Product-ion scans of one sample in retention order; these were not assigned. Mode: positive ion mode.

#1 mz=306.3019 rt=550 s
mz,Relative
300.904,62
236.272,70
236.238,1000
234.224,137
233.986,74
220.954,66
192.936,60
166.924,77
164.921,77

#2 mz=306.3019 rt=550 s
mz,Relative
289.812,53
289.207,1000
288.238,246
253.262,35
250.193,42
249.224,65
246.202,93
245.205,37
237.296,46
235.251,78
233.234,95
221.144,185
182.125,49
153.169,34
137.952,53
124.144,32
109.063,39

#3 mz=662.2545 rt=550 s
mz,Relative
645.616,139
644.579,323
643.652,193
636.175,74
631.346,60
627.357,66
619.640,52
604.223,131
602.339,160
601.148,93
600.198,57
580.534,804
579.549,1000
578.711,210
577.248,143
574.454,53
560.595,52
557.421,114
544.522,52
517.615,52
418.982,76
383.383,405
328.391,50
313.158,61
301.249,208
289.151,54
265.321,63
184.054,100

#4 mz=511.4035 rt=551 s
mz,Relative
502.844,57
494.506,231
493.453,296
492.235,37
475.426,31
467.297,44
454.390,31
453.354,334
452.431,102
451.351,102
443.297,86
436.512,168
435.029,42
429.178,118
424.355,77
412.459,45
367.405,62
365.332,566
364.220,1000
329.401,43
256.245,62
199.114,68
185.155,169

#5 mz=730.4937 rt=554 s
mz,Relative
713.527,839
712.430,179
695.500,101
669.690,38
657.402,119
656.489,81
639.378,36
601.293,1000
600.652,502
599.797,98
598.966,60
583.313,422
545.172,502
544.217,145
527.320,180
503.376,37
489.195,86
449.402,32
397.291,31
379.174,96
309.162,43
299.136,49
265.011,44

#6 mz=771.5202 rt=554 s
mz,Relative
754.615,101
753.521,335
748.572,85
735.354,79
729.221,100
712.998,110
689.085,174
686.179,87
670.291,59
667.931,175
665.415,59
650.905,86
643.753,66
642.271,71
586.334,266
585.386,87
530.895,176
530.186,1000
529.228,594
488.430,80
483.485,105
420.225,97
407.463,62
364.073,75
363.107,78
298.706,125
283.165,97
270.196,146

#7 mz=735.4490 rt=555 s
mz,Relative
735.444,1000
717.465,38
699.591,8
693.427,18
690.565,5
688.138,10
675.279,7
662.460,18
661.537,76
652.817,12
648.347,6
639.344,9
631.233,10
628.999,7
618.788,7
583.444,8
476.556,5
465.275,6
458.294,19
457.275,145
442.520,8
427.375,22
315.238,8
309.180,5
301.259,23
232.119,8

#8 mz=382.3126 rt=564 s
mz,Relative
365.264,157
364.393,263
347.277,53
341.311,34
338.311,47
321.355,31
311.676,32
307.295,43
305.189,72
301.252,85
300.220,1000
289.272,44
282.114,38
271.029,31
257.208,43
214.220,30
185.081,36
173.147,42
159.178,41

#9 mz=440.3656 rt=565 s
mz,Relative
423.429,336
422.419,1000
421.508,80
412.426,57
404.468,49
398.379,102
396.478,53
382.415,194
381.421,312
380.246,86
368.256,70
358.377,37
355.343,48
351.659,55
339.347,32
325.300,42
313.009,50
312.254,52
300.154,66
294.859,64
240.256,43
231.268,36
211.149,57
161.993,56
99.119,126

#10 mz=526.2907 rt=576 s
mz,Relative
526.291,886
483.247,62
465.238,1000
185.991,38
167.981,288

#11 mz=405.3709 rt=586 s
mz,Relative
396.302,105
388.397,106
387.363,976
373.407,174
369.270,417
361.316,353
359.105,110
349.331,71
347.355,67
345.202,208
327.128,453
323.163,210
309.081,90
299.364,88
293.240,72
279.201,209
277.315,104
267.025,70
263.301,84
243.134,93
239.293,88
238.265,169
217.168,73
195.149,1000
151.080,130
147.048,70
133.114,66
89.080,134

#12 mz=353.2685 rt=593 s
mz,Relative
353.268,1000
335.075,11
319.683,13
291.769,12
289.176,11
261.108,12
257.957,12
249.076,11
169.060,12
146.020,10
118.028,10

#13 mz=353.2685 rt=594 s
mz,Relative
336.337,233
335.356,1000
321.382,84
319.282,87
297.319,83
294.263,111
293.165,271
292.263,102
271.200,64
269.135,49
265.313,123
261.271,97
253.243,103
243.296,61
233.292,170
221.248,79
220.210,54
218.252,51
209.148,48
207.187,69
205.212,65
201.194,86
180.124,61
173.186,70
151.008,62
137.130,81
123.162,169
99.134,49

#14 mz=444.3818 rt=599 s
mz,Relative
427.406,701
426.370,1000
425.464,298
416.463,145
414.356,99
413.349,90
408.693,48
402.362,153
393.273,107
386.392,724
385.224,88
363.046,43
362.438,92
336.135,58
330.109,69
325.396,62
318.238,53
311.273,67
309.157,81
286.196,75
277.236,128
206.129,101
205.224,52
178.148,68
142.086,50
139.182,65
123.122,45
119.136,85

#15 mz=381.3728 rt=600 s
mz,Relative
338.070,877
310.224,834
305.818,879
298.910,893
241.872,914
194.973,784
137.833,799
116.043,1000
110.930,811

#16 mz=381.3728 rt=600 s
mz,Relative
364.999,44
364.291,1000
363.251,633
353.379,54
346.328,343
345.249,237
339.419,40
328.282,32
323.242,77
322.356,57
321.147,70
319.250,43
315.276,34
311.310,42
299.282,56
296.968,66
293.272,90
271.243,86
265.128,35
257.074,55
225.279,34
209.140,37
193.216,37
165.047,49
137.115,61

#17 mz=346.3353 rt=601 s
mz,Relative
328.377,96
290.296,136
272.314,1000
271.320,270
254.303,387
253.318,120
198.224,31
158.197,39
149.178,40
135.085,85
122.135,30
121.111,86
113.122,38
98.128,43
96.089,46

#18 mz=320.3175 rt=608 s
mz,Relative
292.756,844
245.185,726
217.863,948
181.995,797
157.850,834
153.138,789
136.854,899
128.955,874
104.993,1000

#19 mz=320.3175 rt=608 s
mz,Relative
303.305,1000
292.293,169
263.220,91
250.273,65
246.263,42
244.278,80
234.994,198
197.195,129
180.978,74
153.138,75
128.949,33
120.922,71

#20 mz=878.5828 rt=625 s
mz,Relative
861.620,65
860.436,63
843.519,281
827.020,62
820.339,70
807.037,35
805.122,222
796.272,66
795.087,39
788.846,53
787.430,304
749.340,923
748.658,334
747.781,161
731.473,1000
693.255,966
692.521,289
675.385,449
637.262,323
605.533,100
583.416,96
581.412,96
580.706,43
579.653,135
578.512,42
577.577,178
527.323,363
471.332,63

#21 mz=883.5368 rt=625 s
mz,Relative
883.548,1000
841.612,5
801.252,5
714.026,6
662.422,20
661.374,72
631.665,6
606.311,20
605.350,113
583.396,17
575.246,15
443.271,7

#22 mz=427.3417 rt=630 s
mz,Relative
410.289,144
409.334,1000
399.279,230
395.212,165
386.304,248
384.388,247
383.306,78
370.359,61
367.226,346
365.375,70
345.003,460
339.212,145
315.243,292
304.253,82
303.075,117
295.160,162
287.216,243
284.338,71
277.920,60
269.235,859
259.140,98
247.988,79
242.199,145
239.094,81
223.161,153
185.006,60
129.043,249
111.103,74

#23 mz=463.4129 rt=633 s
mz,Relative
446.126,473
445.276,1000
435.335,355
422.371,139
421.345,234
405.342,431
403.234,708
393.300,161
385.284,185
381.214,172
379.179,124
377.359,159
375.407,83
358.271,113
323.266,96
321.872,104
321.219,95
297.217,125
296.358,209
295.350,99
294.291,226
268.314,432
265.167,400
263.314,121
239.103,129
237.166,99
221.211,132
213.115,133

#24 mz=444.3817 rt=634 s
mz,Relative
429.111,88
427.342,1000
426.351,665
425.430,147
412.377,229
408.459,101
403.351,332
400.149,120
386.382,472
385.447,123
384.104,665
366.407,167
362.156,193
359.312,91
357.350,101
356.384,126
355.298,107
346.324,107
342.257,98
325.390,101
305.288,136
304.265,92
283.254,133
278.271,213
229.213,141
224.146,125
210.897,137
187.176,161

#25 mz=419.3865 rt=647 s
mz,Relative
402.390,135
401.452,1000
396.320,118
391.321,104
377.444,234
375.234,102
373.383,328
363.291,165
361.234,153
360.226,106
345.126,146
337.047,107
333.164,106
331.232,106
320.359,77
315.260,75
293.324,370
291.207,84
285.253,214
281.321,93
275.067,242
271.169,156
269.051,82
255.058,81
227.069,84
195.216,260
149.075,129
133.117,112

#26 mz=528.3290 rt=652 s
mz,Relative
519.908,130
519.270,546
511.396,130
510.466,400
509.387,378
493.380,44
470.317,48
469.266,34
446.213,37
441.400,85
422.042,57
405.252,580
393.758,58
392.817,111
329.171,138
327.270,51
309.224,108
303.158,83
301.092,526
287.240,32
251.165,127
225.101,601
223.097,39
209.071,228
207.133,70
197.035,374
131.033,1000
121.002,128

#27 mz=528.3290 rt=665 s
mz,Relative
519.935,61
519.331,274
511.418,95
510.460,281
509.438,257
493.378,80
470.330,59
466.457,60
445.249,62
433.193,75
405.211,970
393.402,59
355.219,64
329.197,341
327.209,55
311.270,70
309.198,42
303.153,72
301.102,388
287.179,59
251.131,361
225.048,596
223.108,81
209.108,1000
207.176,155
197.045,284
131.018,833
121.074,36

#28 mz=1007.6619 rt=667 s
mz,Relative
999.379,156
990.017,320
978.212,502
977.568,387
966.296,453
961.797,529
949.452,957
947.563,330
942.586,234
939.392,487
925.600,1000
922.707,646
914.021,165
871.502,253
852.139,463
850.583,573
825.619,294
790.961,162
764.555,191
751.519,212
731.611,385
701.334,487
635.667,397
629.465,230
599.257,154
563.148,423
559.725,181
422.891,190

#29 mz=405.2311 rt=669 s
mz,Relative
388.447,168
387.394,1000
386.681,142
377.311,104
369.411,143
362.797,65
359.265,57
347.306,134
345.190,186
339.231,53
331.284,97
327.295,183
317.342,70
315.329,52
295.305,78
275.320,81
269.244,64
267.286,94
261.289,48
247.233,50
246.238,67
236.138,83
225.272,98
217.200,49
195.235,129
187.232,56
151.199,59
99.119,61

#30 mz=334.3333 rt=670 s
mz,Relative
324.000,1000
322.024,622
317.286,760
311.861,741
310.836,698
289.792,741
216.128,755
126.038,610

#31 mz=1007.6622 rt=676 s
mz,Relative
989.808,1000
978.418,210
971.424,294
963.822,449
951.560,555
949.805,318
947.363,950
934.704,207
933.617,220
925.542,272
922.504,899
909.489,316
883.692,293
875.623,413
874.985,368
849.765,468
839.598,336
837.534,389
741.531,290
723.028,329
701.435,798
697.770,306
687.768,227
651.789,328
649.538,230
629.660,714
603.251,328
569.857,293

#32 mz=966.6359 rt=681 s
mz,Relative
949.768,459
948.955,1000
948.350,161
931.744,654
930.535,312
925.285,148
923.405,242
922.690,256
909.544,152
908.523,973
906.774,207
902.744,136
896.661,179
893.521,434
884.369,722
881.444,342
880.598,276
879.303,256
855.845,369
839.530,247
789.992,141
781.168,453
729.359,354
682.207,157
660.482,140
367.446,180
358.361,282
266.281,123

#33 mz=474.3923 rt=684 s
mz,Relative
465.839,146
457.249,1000
456.353,430
439.140,88
419.093,47
418.265,120
416.299,293
414.265,174
405.821,37
396.318,33
389.788,31
387.342,62
375.312,89
365.197,34
356.262,32
348.383,45
342.315,36
340.236,95
331.349,41
307.278,66
289.214,34
267.264,56
266.300,40
264.105,62
257.242,46
191.016,86
188.033,68
131.021,36

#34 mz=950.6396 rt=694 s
mz,Relative
934.526,420
933.726,536
932.760,1000
894.640,93
892.371,484
890.366,285
867.762,212
865.312,513
858.245,252
741.444,205
736.594,141
686.650,416
672.280,228
661.499,110
637.356,146
613.304,78
602.243,447
597.418,118
596.028,153
593.211,108
554.392,375
550.585,277
477.399,114
342.342,310
297.338,185
290.125,80
287.253,272
265.069,147

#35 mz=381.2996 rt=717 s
mz,Relative
381.351,278
381.300,424
381.262,12
380.424,15
380.352,1000
380.316,24
380.257,11
380.236,6

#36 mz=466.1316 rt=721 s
mz,Relative
449.412,331
448.442,411
447.376,69
435.404,53
434.478,79
433.689,68
430.259,61
427.964,55
421.355,57
408.208,62
407.477,73
406.317,64
393.387,52
388.176,45
383.971,85
381.220,164
363.296,73
362.072,1000
361.091,150
343.382,60
312.233,71
300.234,42
299.260,41
277.335,47
258.284,42
255.304,54
245.189,54
221.250,57

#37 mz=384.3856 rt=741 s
mz,Relative
368.175,49
367.363,885
366.389,1000
365.768,54
356.409,55
349.249,86
343.263,168
342.403,149
338.385,81
322.257,197
302.203,164
300.111,84
299.195,174
286.186,60
270.129,61
267.259,43
258.203,67
238.276,41
236.169,127
228.174,63
227.159,231
199.215,61
183.164,63
165.089,52
159.154,73
146.064,83
128.155,47
105.979,49

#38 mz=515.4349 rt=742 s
mz,Relative
501.166,64
498.381,222
497.460,779
483.243,100
479.411,75
473.543,82
471.449,132
459.376,123
458.239,55
457.313,255
455.195,78
447.245,150
432.978,122
396.201,62
369.009,94
368.268,235
367.142,83
357.322,90
349.269,125
348.379,168
347.253,59
339.324,87
329.263,106
318.265,66
317.263,1000
291.218,142
215.097,61
209.239,56

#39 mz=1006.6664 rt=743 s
mz,Relative
899.651,47
876.902,61
821.358,574
820.379,280
803.336,136
765.957,32
765.175,1000
763.179,54
747.464,136
731.499,77
709.419,423
708.800,140
708.084,115
691.429,81
675.353,72
655.504,34
653.276,103
652.329,44
599.374,231
543.324,58

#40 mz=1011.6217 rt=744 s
mz,Relative
922.578,79
921.593,520
900.671,94
899.544,348
734.441,119
733.434,1000
711.442,59
703.411,142

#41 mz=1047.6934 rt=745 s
mz,Relative
1029.737,689
1015.908,757
1011.461,1000
1003.951,465
989.548,782
988.481,477
980.958,505
980.160,476
979.210,688
949.760,499
928.202,660
926.082,696
921.469,779
900.638,760
805.212,960
792.675,668
786.791,702
773.426,729
769.275,778
741.778,590
726.936,441
701.320,465
698.347,744
663.434,512
583.447,751
535.276,392
333.290,409
234.247,481

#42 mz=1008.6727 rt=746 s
mz,Relative
991.164,160
950.397,119
926.578,170
919.727,122
897.428,280
888.634,123
823.517,592
822.549,702
821.577,320
805.486,176
804.711,214
798.095,194
767.439,629
766.534,1000
765.588,752
749.616,98
733.483,216
732.743,139
731.497,394
711.342,585
710.274,416
709.292,426
676.468,109
675.427,118
654.318,118
637.331,107
600.485,285
599.490,126

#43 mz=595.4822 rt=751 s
mz,Relative
578.383,292
577.526,749
570.171,157
559.500,140
553.483,145
551.527,263
549.226,132
543.234,159
538.456,1000
537.326,563
535.567,151
532.276,236
524.580,189
518.310,236
513.002,388
502.474,171
489.398,201
481.502,146
437.360,261
436.384,200
421.253,205
419.479,172
408.254,400
400.766,168
393.420,196
351.171,222
311.228,154
255.009,135

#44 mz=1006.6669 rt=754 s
mz,Relative
985.293,58
924.007,74
888.502,63
877.185,81
864.900,77
859.803,123
831.751,113
821.264,443
820.507,211
787.601,129
774.508,62
765.298,1000
764.433,127
763.200,117
762.240,58
747.404,296
731.620,200
709.210,518
702.432,65
691.509,97
675.511,86
671.431,155
658.521,68
653.255,65
636.316,70
599.453,189
543.348,102
323.394,66

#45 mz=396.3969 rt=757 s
mz,Relative
396.391,1000
389.460,545
370.116,513
365.995,577
351.090,533
349.184,502
338.327,768
336.329,858
256.013,519
229.739,533
216.173,746
203.090,509
101.911,485

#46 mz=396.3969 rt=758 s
mz,Relative
379.401,811
378.451,1000
361.280,34
352.435,85
350.389,78
331.402,33
324.310,63
323.200,92
319.673,83
315.096,112
314.316,137
308.018,107
297.305,119
291.273,118
287.697,45
285.247,489
249.285,63
227.201,56
222.053,40
207.017,34
188.099,80
182.788,32
182.085,77
170.060,175
151.198,47
140.141,54
138.133,36
101.112,76

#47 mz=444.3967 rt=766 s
mz,Relative
427.402,857
426.289,1000
416.466,102
412.453,105
402.317,57
399.373,120
388.106,50
387.145,53
386.287,131
385.440,54
384.201,85
381.124,54
368.200,71
363.314,213
362.377,52
359.713,61
356.385,93
347.181,47
346.210,114
337.339,119
335.414,63
312.262,88
304.941,122
220.169,47
202.030,57
181.034,61
179.017,96
166.201,48

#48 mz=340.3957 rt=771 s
mz,Relative
326.273,35
322.396,1000
308.270,113
305.376,156
298.364,67
295.339,46
293.938,49
280.011,96
270.282,67
255.087,139
252.158,224
251.290,98
248.250,164
226.188,50
215.261,53
209.218,121
207.177,61
200.014,142
197.230,128
185.101,122
178.835,68
154.070,42
139.181,133
128.117,162
122.145,135
97.084,53
95.035,109
86.086,49

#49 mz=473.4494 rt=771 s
mz,Relative
456.423,60
455.485,115
417.216,1000
415.357,56
413.149,33
361.223,106

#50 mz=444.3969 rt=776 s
mz,Relative
427.374,872
426.346,1000
425.318,188
416.213,168
401.467,141
400.436,115
387.296,137
386.262,199
359.027,84
357.342,68
340.381,303
325.395,171
319.954,137
317.934,134
313.142,70
304.838,269
301.173,69
298.277,76
254.142,91
253.055,103
236.052,110
234.242,467
233.103,217
220.086,81
211.126,79
165.125,78
151.040,118
133.939,98

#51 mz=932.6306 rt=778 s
mz,Relative
914.428,189
900.296,120
896.601,443
888.725,550
876.645,346
874.569,211
872.562,1000
858.388,175
850.420,652
849.144,288
847.208,626
836.626,245
835.648,178
816.423,269
789.478,397
762.755,357
706.810,127
650.291,642
639.516,189
632.676,149
618.184,146
579.585,299
577.594,410
547.364,348
506.106,172
488.325,126
465.198,416
220.237,203

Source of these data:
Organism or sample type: Homo sapiens
Instrument: LTQ Orbitrap Velos
Sample: time: 48 h; material: cells; strain: HEK293T; treatment: viral protein NSP1 plasmid
Data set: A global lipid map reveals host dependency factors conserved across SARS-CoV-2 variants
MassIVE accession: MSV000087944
